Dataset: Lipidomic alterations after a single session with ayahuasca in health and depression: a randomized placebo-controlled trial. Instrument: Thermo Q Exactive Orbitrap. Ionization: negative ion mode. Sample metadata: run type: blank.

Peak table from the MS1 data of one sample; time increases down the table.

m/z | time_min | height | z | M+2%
371.207 | 13.53 | 1.7e5 | - | -
413.219 | 13.53 | 1.6e5 | - | -
347.171 | 13.53 | 1.3e5 | - | -
375.202 | 13.55 | 3.0e5 | - | -
757.999 | 13.55 | 1.9e5 | - | -
433.244 | 13.55 | 1.8e5 | - | -
361.223 | 13.55 | 1.7e5 | - | -
221.999 | 13.56 | 3.4e5 | - | -
301.166 | 13.56 | 1.9e5 | - | -
475.255 | 13.56 | 1.8e5 | - | -
431.265 | 13.56 | 1.5e5 | - | -
126.987 | 13.56 | 1.4e5 | - | -
429.249 | 13.57 | 1.9e5 | - | -
202.997 | 13.58 | 3.5e5 | - | -
234.976 | 13.58 | 3.3e5 | - | -
345.155 | 13.58 | 2.6e5 | - | -
496.240 | 13.58 | 1.5e5 | - | -
445.244 | 13.60 | 2.8e5 | - | -
503.286 | 13.60 | 2.3e5 | - | -
357.192 | 13.60 | 2.2e5 | - | -
489.271 | 13.60 | 1.9e5 | - | -
399.239 | 13.60 | 1.7e5 | - | -
371.171 | 13.60 | 1.6e5 | - | -
411.179 | 13.60 | 1.4e5 | - | -
473.239 | 13.60 | 1.4e5 | - | -
517.301 | 13.60 | 1.4e5 | - | -
533.296 | 13.60 | 1.4e5 | - | -
936.979 | 13.60 | 1.3e5 | - | -
200.948 | 13.60 | 1.3e5 | - | -
478.229 | 13.60 | 1.2e5 | - | -
341.196 | 13.60 | 1.0e5 | - | -
231.124 | 13.60 | 9.7e4 | - | -
136.863 | 13.61 | 2.0e5 | - | -
275.150 | 13.61 | 2.0e5 | - | -
125.900 | 13.61 | 1.9e5 | - | -
217.025 | 13.61 | 1.9e5 | - | -
487.255 | 13.61 | 1.9e5 | - | -
423.179 | 13.61 | 1.7e5 | - | -
317.197 | 13.61 | 1.7e5 | - | -
363.203 | 13.61 | 1.6e5 | - | -
391.197 | 13.61 | 1.5e5 | - | -
285.033 | 13.61 | 1.3e5 | - | -
450.198 | 13.61 | 1.2e5 | - | -
111.045 | 13.61 | 1.0e5 | - | -
243.160 | 13.62 | 1.9e5 | - | -
129.976 | 13.62 | 1.1e5 | - | -
583.029 | 13.63 | 1.5e5 | - | -
158.989 | 13.63 | 1.3e5 | - | -
682.013 | 13.63 | 1.2e5 | - | -
519.280 | 13.63 | 1.2e5 | - | -
195.103 | 13.63 | 1.0e5 | - | -
457.244 | 13.63 | 9.0e4 | - | -
136.863 | 13.64 | 2.7e5 | - | -
327.181 | 13.64 | 1.5e5 | - | -
449.097 | 13.64 | 1.4e5 | - | -
531.317 | 13.64 | 1.3e5 | - | -
225.114 | 13.64 | 1.2e5 | - | -
387.166 | 13.66 | 1.2e5 | - | -
141.011 | 13.67 | 3.2e5 | - | -
478.986 | 13.67 | 1.4e5 | - | -
141.024 | 13.67 | 1.3e5 | - | -
383.013 | 13.68 | 1.2e5 | - | -
225.149 | 13.68 | 1.0e5 | - | -
287.150 | 13.68 | 8.5e4 | - | -
217.020 | 13.69 | 2.1e5 | - | -
217.076 | 13.69 | 1.2e5 | - | -
300.262 | 13.69 | 1.2e5 | - | -
303.233 | 13.69 | 9.9e4 | - | -
217.086 | 13.71 | 3.1e5 | - | -
428.915 | 13.71 | 8.7e4 | - | -
257.212 | 13.71 | 8.1e4 | - | -
197.020 | 13.71 | 7.7e4 | - | -
174.002 | 13.72 | 2.6e5 | - | -
125.900 | 13.72 | 2.0e5 | - | -
209.004 | 13.72 | 1.2e5 | - | -
103.040 | 13.72 | 9.4e4 | - | -
299.186 | 13.72 | 8.1e4 | - | -
173.082 | 13.73 | 2.3e5 | - | -
209.031 | 13.73 | 6.4e4 | - | -
141.012 | 13.74 | 3.0e5 | - | -
247.014 | 13.74 | 2.3e5 | - | -
358.934 | 13.76 | 3.1e5 | - | -
352.917 | 13.76 | 2.9e5 | - | -
171.027 | 13.76 | 1.8e5 | - | -
440.937 | 13.76 | 1.7e5 | - | -
141.063 | 13.76 | 1.0e5 | - | -
445.244 | 13.76 | 9.9e4 | - | -
178.963 | 13.77 | 3.0e5 | - | -
434.920 | 13.77 | 2.1e5 | - | -
178.951 | 13.77 | 1.5e5 | - | -
516.923 | 13.77 | 1.1e5 | - | -
292.905 | 13.77 | 9.7e4 | - | -
405.286 | 13.77 | 9.5e4 | - | -
137.036 | 13.77 | 9.0e4 | - | -
433.208 | 13.77 | 8.0e4 | - | -
166.014 | 13.77 | 6.4e4 | - | -
117.019 | 13.78 | 3.3e5 | - | -
125.900 | 13.78 | 1.6e5 | - | -
282.948 | 13.78 | 1.6e5 | - | -
336.859 | 13.78 | 1.0e5 | - | -
